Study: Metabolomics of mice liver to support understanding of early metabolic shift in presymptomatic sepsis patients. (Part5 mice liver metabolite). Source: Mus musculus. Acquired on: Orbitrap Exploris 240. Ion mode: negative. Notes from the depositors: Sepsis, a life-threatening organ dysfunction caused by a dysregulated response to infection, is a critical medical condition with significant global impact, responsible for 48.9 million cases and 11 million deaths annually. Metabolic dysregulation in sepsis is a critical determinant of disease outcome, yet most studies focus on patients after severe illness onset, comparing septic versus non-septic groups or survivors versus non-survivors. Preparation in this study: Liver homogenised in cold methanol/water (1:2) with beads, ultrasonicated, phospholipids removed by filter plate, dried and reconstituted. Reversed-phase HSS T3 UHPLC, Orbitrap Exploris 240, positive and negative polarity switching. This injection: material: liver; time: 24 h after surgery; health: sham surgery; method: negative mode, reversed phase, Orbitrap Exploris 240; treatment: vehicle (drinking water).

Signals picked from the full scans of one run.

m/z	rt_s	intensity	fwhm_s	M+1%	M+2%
178.949	60	7.3e4	3	-	-
205.936	60	6.9e4	8	-	-
403.918	60	6.2e4	2	-	-
85.947	60	6.2e4	4	-	-
161.926	60	5.3e4	5	-	-
117.936	60	4.7e4	43	-	-
102.989	60	4.4e4	2	-	-
100.914	60	4.4e4	3	-	-
312.917	60	4.3e4	3	-	-
340.946	60	4.2e4	3	-	-
420.889	60	4.2e4	3	-	-
304.870	61	3.0e5	4	15	54
302.874	61	2.6e5	3	-	-
136.872	61	2.4e5	4	-	-
134.875	61	1.8e5	4	-	-
294.880	61	1.5e5	4	27	-
178.865	61	1.2e5	3	-	-
180.862	61	1.2e5	3	-	-
274.879	61	7.1e4	3	-	-
276.876	61	6.8e4	3	-	-
138.869	61	6.6e4	4	-	-
154.933	61	6.1e4	4	-	-
144.904	61	6.0e4	4	-	-
110.943	61	6.0e4	3	-	-
182.859	61	5.7e4	3	-	-
188.894	61	5.1e4	3	-	-
278.875	61	4.5e4	3	-	-
190.891	61	4.3e4	2	-	-
140.868	61	4.2e4	3	-	-
168.836	62	2.2e5	4	-	-
226.966	63	6.8e4	2	-	-
131.083	64	9.2e4	3	-	-
84.991	64	4.7e4	3	-	-
121.913	65	3.3e5	2	-	-
232.902	65	2.9e5	3	-	-
145.098	65	2.8e5	3	-	-
248.960	65	2.5e5	3	-	-
248.918	65	1.5e5	4	-	-
232.130	65	1.1e5	3	11	-
426.839	65	9.5e4	3	-	-
